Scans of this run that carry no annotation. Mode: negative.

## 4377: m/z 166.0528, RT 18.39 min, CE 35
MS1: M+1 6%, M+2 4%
68.9943 (1), 79.9558 (28), 80.9637 (2), 90.0081 (1), 97.0028 (1), 150.0075 (1), 166.0528 (100)

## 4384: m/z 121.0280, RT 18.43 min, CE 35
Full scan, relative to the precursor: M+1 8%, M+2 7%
65.9971 (13), 66.0333 (2), 76.0379 (1), 93.0331 (10), 94.0284 (9), 94.9916 (48), 121.0281 (100)

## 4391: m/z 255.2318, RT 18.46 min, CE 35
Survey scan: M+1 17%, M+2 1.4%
254.9172 (2), 255.2319 (100)

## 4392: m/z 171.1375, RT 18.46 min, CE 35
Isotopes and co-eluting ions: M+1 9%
89.0128 (3), 96.9587 (5), 111.0800 (4), 127.0751 (10), 127.1112 (5), 130.0857 (2), 144.0188 (9), 145.0141 (2), 153.0900 (4), 171.1376 (100)

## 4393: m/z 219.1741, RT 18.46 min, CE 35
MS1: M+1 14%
65.9970 (3), 106.0030 (2), 124.9977 (2), 136.0139 (3), 148.9980 (7), 149.9816 (2), 157.9981 (2), 176.0088 (3), 201.9879 (6), 219.1743 (100)

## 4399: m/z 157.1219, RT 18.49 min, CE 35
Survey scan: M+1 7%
83.0123 (1), 90.9698 (6), 102.0082 (11), 113.0593 (4), 113.0954 (1), 129.0544 (1), 130.0034 (2), 157.1220 (100)

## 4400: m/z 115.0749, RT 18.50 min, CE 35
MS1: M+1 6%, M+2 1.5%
59.0124 (5), 71.0124 (3), 71.0487 (20), 72.0439 (3), 74.0231 (3), 74.9924 (3), 97.0279 (3), 97.0396 (1), 98.0231 (3), 115.0749 (100)

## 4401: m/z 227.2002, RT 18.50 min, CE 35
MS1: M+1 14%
73.0278 (2), 87.0070 (2), 102.0083 (2), 156.0186 (2), 157.9974 (2), 172.0144 (2), 183.0302 (3), 199.0247 (2), 201.0045 (3), 227.2007 (100)

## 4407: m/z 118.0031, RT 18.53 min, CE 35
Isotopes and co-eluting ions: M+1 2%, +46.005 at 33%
59.0123 (2), 65.0131 (1), 65.9970 (8), 72.0076 (2), 73.0280 (2), 74.0234 (5), 74.0313 (3), 91.0287 (1), 94.9916 (7), 118.0032 (100)

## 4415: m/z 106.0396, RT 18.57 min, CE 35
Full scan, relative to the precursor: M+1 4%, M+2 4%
61.9619 (2), 64.0177 (5), 65.0131 (16), 79.0284 (2), 106.0396 (100)

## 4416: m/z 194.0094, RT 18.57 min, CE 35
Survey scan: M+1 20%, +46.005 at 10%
65.9971 (36), 102.0082 (15), 124.0023 (5), 124.0134 (2), 142.0032 (2), 149.9927 (5), 154.9578 (3), 166.0145 (5), 176.9278 (3), 194.0094 (100)

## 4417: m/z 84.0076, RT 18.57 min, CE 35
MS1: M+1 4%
51.5011 (25), 58.5722 (28), 59.3251 (27), 81.8031 (40), 84.0076 (100)

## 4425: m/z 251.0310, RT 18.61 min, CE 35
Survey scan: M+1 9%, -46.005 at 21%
153.0192 (10), 165.0194 (4), 180.0039 (3), 180.0302 (100), 181.0072 (5), 206.0095 (45), 208.0261 (6), 214.9254 (54), 232.9361 (15), 251.0315 (10)

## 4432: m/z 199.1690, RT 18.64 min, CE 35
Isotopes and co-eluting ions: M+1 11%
78.9576 (2), 126.0079 (5), 137.0956 (2), 154.0029 (3), 154.9580 (6), 155.1061 (14), 172.0136 (2), 173.0086 (2), 181.9982 (19), 199.1689 (100)

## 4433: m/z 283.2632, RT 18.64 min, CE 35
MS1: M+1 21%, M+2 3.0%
166.0534 (1), 256.0377 (2), 283.2632 (100)

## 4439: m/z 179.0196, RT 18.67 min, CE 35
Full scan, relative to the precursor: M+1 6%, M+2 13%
65.0131 (100), 65.9971 (56), 87.0073 (7), 93.0079 (6), 108.0188 (17), 109.0028 (86), 136.0137 (54), 152.0086 (6), 161.0442 (5), 179.0220 (7)

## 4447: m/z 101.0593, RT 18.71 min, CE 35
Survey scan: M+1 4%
56.9944 (14), 57.0331 (1), 58.0283 (2), 59.0122 (1), 60.0076 (2), 60.9917 (28), 73.0280 (4), 73.9951 (1), 99.0413 (1), 101.0593 (100)

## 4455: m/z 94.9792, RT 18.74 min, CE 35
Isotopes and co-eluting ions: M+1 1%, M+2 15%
76.9686 (100), 94.9792 (76)

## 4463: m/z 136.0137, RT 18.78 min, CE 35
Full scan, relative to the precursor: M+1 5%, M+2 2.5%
65.0131 (25), 65.9971 (69), 93.0080 (13), 109.0029 (4), 109.9405 (13), 136.0138 (100)

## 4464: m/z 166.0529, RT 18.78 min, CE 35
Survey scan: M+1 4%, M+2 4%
68.9941 (1), 79.9558 (30), 80.9637 (3), 90.0084 (1), 97.0029 (1), 136.0512 (1), 150.0083 (1), 166.0529 (100)

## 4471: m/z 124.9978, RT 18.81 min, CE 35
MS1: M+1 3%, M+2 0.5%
81.0076 (1), 120.9079 (1), 124.9978 (100)

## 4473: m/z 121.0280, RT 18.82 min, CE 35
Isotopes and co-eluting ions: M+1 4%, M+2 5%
65.9971 (12), 66.0334 (1), 93.0332 (9), 94.0284 (7), 94.9916 (57), 121.0281 (100)

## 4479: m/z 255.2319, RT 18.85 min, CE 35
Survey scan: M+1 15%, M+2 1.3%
236.9072 (1), 255.2320 (100)

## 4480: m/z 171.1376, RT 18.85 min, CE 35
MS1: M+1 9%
59.0122 (2), 96.9585 (4), 99.0800 (2), 111.0798 (4), 127.0751 (9), 127.1113 (4), 142.9636 (2), 144.0191 (7), 153.0906 (3), 171.1377 (100)

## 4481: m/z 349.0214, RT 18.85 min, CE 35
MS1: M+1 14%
157.0147 (7), 165.0194 (100), 190.0142 (8), 206.0094 (4), 266.0208 (10), 293.0322 (15), 294.0159 (24), 321.0279 (8), 349.0207 (30)

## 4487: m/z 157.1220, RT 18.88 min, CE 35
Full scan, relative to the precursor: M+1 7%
83.0122 (1), 90.9699 (8), 102.0082 (9), 113.0592 (5), 113.0956 (1), 129.0543 (1), 130.0031 (3), 130.0397 (1), 139.0750 (1), 157.1220 (100)

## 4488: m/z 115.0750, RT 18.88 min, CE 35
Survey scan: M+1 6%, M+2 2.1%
59.0125 (4), 71.0125 (4), 71.0487 (17), 72.0439 (2), 74.0232 (3), 74.9924 (5), 89.0130 (1), 97.0279 (2), 98.0232 (2), 115.0750 (100)

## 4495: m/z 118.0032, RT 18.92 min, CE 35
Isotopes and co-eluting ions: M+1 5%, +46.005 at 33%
59.0122 (1), 65.9971 (8), 72.0075 (2), 73.0280 (2), 74.0234 (5), 74.0314 (4), 91.0287 (1), 94.9917 (8), 118.0033 (100)

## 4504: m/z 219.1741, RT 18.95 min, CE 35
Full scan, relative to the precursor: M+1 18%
65.9970 (3), 78.9574 (2), 106.0030 (2), 124.9976 (1), 136.0135 (2), 148.9980 (5), 149.9814 (2), 176.0088 (2), 201.9881 (5), 219.1743 (100)

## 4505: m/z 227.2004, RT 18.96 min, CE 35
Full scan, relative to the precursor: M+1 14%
73.0278 (2), 87.0072 (2), 102.0082 (2), 156.0291 (2), 183.0297 (3), 184.0258 (2), 198.0155 (2), 199.0233 (2), 201.0043 (4), 227.2007 (100)

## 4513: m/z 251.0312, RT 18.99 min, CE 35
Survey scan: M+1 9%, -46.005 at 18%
153.0188 (8), 165.0192 (6), 180.0041 (3), 180.0302 (100), 181.0070 (4), 206.0095 (43), 208.0259 (5), 214.9253 (60), 232.9361 (15), 251.0313 (12)

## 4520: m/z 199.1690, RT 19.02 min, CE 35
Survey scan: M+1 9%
78.9574 (2), 102.0080 (2), 117.0078 (2), 126.0084 (3), 137.0955 (1), 154.0029 (2), 154.9579 (5), 155.1063 (10), 181.9982 (14), 199.1690 (100)

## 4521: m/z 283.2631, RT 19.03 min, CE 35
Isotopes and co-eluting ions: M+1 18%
166.0525 (1), 182.2161 (1), 256.0362 (2), 283.2631 (100)

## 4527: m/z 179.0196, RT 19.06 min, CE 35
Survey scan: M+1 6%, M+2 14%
65.0131 (100), 65.9971 (54), 87.0073 (5), 93.0080 (6), 108.0189 (19), 109.0029 (81), 136.0137 (52), 152.0086 (5), 161.0442 (5), 179.0217 (8)

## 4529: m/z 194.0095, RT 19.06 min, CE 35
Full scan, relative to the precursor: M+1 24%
65.9970 (26), 102.0083 (14), 124.0025 (6), 124.0138 (4), 149.9929 (4), 154.9585 (4), 166.0145 (4), 167.0083 (2), 176.9275 (2), 194.0094 (100)

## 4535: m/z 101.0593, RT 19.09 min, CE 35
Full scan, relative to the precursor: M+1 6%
56.9944 (11), 57.0331 (1), 58.0283 (2), 59.0123 (1), 60.0076 (2), 60.9917 (23), 73.0281 (3), 73.0390 (1), 99.0413 (2), 101.0593 (100)

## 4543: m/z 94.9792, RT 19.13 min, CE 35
76.9686 (100), 94.9792 (69)

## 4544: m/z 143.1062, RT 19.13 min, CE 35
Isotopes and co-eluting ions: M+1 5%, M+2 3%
59.0122 (1), 73.0280 (2), 83.0486 (1), 87.0071 (1), 99.0437 (5), 99.0801 (2), 99.9241 (2), 100.0026 (5), 125.0592 (2), 143.1062 (100)

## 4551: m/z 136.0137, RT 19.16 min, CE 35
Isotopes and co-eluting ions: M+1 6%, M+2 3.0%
65.0131 (26), 65.9971 (72), 93.0080 (13), 109.0028 (3), 109.9405 (13), 136.0137 (100)

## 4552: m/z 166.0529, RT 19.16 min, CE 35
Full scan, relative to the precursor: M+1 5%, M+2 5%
68.9941 (1), 79.9558 (30), 80.9637 (2), 97.0028 (1), 150.0080 (1), 166.0529 (100)

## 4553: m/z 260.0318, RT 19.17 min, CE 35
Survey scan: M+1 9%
78.9576 (2), 190.0145 (100), 206.0076 (2), 217.0256 (36), 260.0317 (4)

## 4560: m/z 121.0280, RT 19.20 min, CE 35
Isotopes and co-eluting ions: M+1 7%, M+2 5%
65.9971 (10), 66.0334 (2), 93.0330 (9), 94.0285 (6), 94.9916 (57), 121.0281 (100)

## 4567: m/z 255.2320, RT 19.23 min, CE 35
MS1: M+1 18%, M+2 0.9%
236.9078 (1), 255.2320 (100)

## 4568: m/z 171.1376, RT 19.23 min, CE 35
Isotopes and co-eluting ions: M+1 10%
59.0124 (2), 96.9588 (4), 99.0801 (2), 109.0645 (2), 111.0797 (3), 127.0749 (9), 127.1114 (5), 144.0188 (8), 153.0906 (4), 171.1376 (100)

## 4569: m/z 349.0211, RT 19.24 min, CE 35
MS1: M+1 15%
157.0145 (6), 165.0194 (100), 190.0141 (9), 206.0096 (4), 266.0209 (11), 293.0315 (12), 294.0160 (20), 312.8473 (3), 321.0265 (11), 349.0198 (26)

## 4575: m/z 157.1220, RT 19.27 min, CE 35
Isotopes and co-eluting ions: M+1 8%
78.9576 (1), 83.0118 (1), 87.0434 (1), 90.9700 (6), 102.0082 (8), 113.0593 (5), 113.0958 (1), 130.0034 (2), 139.0742 (1), 157.1220 (100)

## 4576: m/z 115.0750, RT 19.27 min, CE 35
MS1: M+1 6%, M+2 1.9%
59.0123 (3), 71.0125 (3), 71.0488 (17), 72.0439 (3), 74.0232 (2), 74.9924 (4), 87.0545 (1), 97.0280 (2), 98.0233 (2), 115.0750 (100)

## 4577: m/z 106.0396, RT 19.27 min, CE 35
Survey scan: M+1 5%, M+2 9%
63.9609 (2), 64.0179 (6), 65.0131 (17), 65.9970 (1), 78.9841 (1), 106.0396 (100)

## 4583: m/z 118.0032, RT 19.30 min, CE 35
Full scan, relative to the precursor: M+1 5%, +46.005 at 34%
59.0123 (2), 65.0130 (1), 65.9971 (8), 72.0076 (2), 73.0280 (3), 74.0232 (5), 74.0314 (3), 91.0286 (1), 94.9917 (7), 118.0032 (100)

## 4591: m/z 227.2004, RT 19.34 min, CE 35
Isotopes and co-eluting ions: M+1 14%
73.0279 (2), 87.0071 (2), 102.0084 (2), 128.0240 (2), 156.0305 (2), 172.0141 (2), 183.0289 (1), 184.0245 (2), 201.0044 (3), 227.2007 (100)

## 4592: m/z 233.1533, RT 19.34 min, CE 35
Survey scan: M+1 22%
65.9969 (1), 76.0124 (1), 83.0488 (2), 84.0533 (1), 136.0134 (3), 190.0153 (3), 192.9753 (1), 214.9250 (5), 233.1537 (100)

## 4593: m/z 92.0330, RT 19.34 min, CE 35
51.0050 (3), 60.0158 (4), 65.0131 (60), 65.9972 (28), 73.0098 (5), 74.9893 (28), 75.9888 (16), 75.9927 (6), 76.9689 (4), 92.0330 (100)

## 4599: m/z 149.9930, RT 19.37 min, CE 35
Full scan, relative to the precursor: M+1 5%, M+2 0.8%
97.9861 (5), 106.0032 (69), 121.9984 (14), 136.0147 (5), 149.9922 (100)

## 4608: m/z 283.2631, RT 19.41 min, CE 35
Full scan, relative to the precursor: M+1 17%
118.9549 (1), 132.0615 (1), 203.2425 (1), 219.2271 (1), 256.0365 (2), 283.2632 (100)

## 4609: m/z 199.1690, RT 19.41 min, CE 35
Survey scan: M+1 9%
73.0278 (2), 78.9575 (2), 126.0082 (3), 137.0958 (2), 154.0030 (2), 154.9580 (6), 155.1064 (12), 172.0135 (2), 181.9983 (14), 199.1690 (100)

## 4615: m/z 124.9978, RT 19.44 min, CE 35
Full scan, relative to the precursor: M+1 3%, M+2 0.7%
63.0811 (1), 81.0079 (1), 124.9978 (100)

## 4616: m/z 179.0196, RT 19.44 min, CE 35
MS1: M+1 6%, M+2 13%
65.0131 (100), 65.9971 (58), 87.0072 (6), 93.0080 (6), 108.0188 (18), 109.0028 (84), 136.0137 (57), 152.0085 (6), 161.0441 (5), 179.0219 (7)

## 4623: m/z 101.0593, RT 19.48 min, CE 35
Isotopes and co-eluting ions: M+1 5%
56.9944 (12), 57.0330 (1), 58.0283 (2), 60.0076 (2), 60.9917 (22), 72.9916 (1), 73.0280 (4), 83.0126 (1), 99.0413 (1), 101.0593 (100)

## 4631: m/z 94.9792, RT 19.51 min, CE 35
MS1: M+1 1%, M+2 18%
76.9686 (100), 94.9792 (71)

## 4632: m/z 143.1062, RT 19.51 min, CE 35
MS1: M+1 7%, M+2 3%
73.0279 (2), 83.0487 (1), 87.0072 (2), 97.0645 (2), 99.0436 (4), 99.0800 (2), 99.9242 (2), 100.0026 (5), 125.0593 (1), 143.1062 (100)

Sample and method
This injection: a blank or control run
Repository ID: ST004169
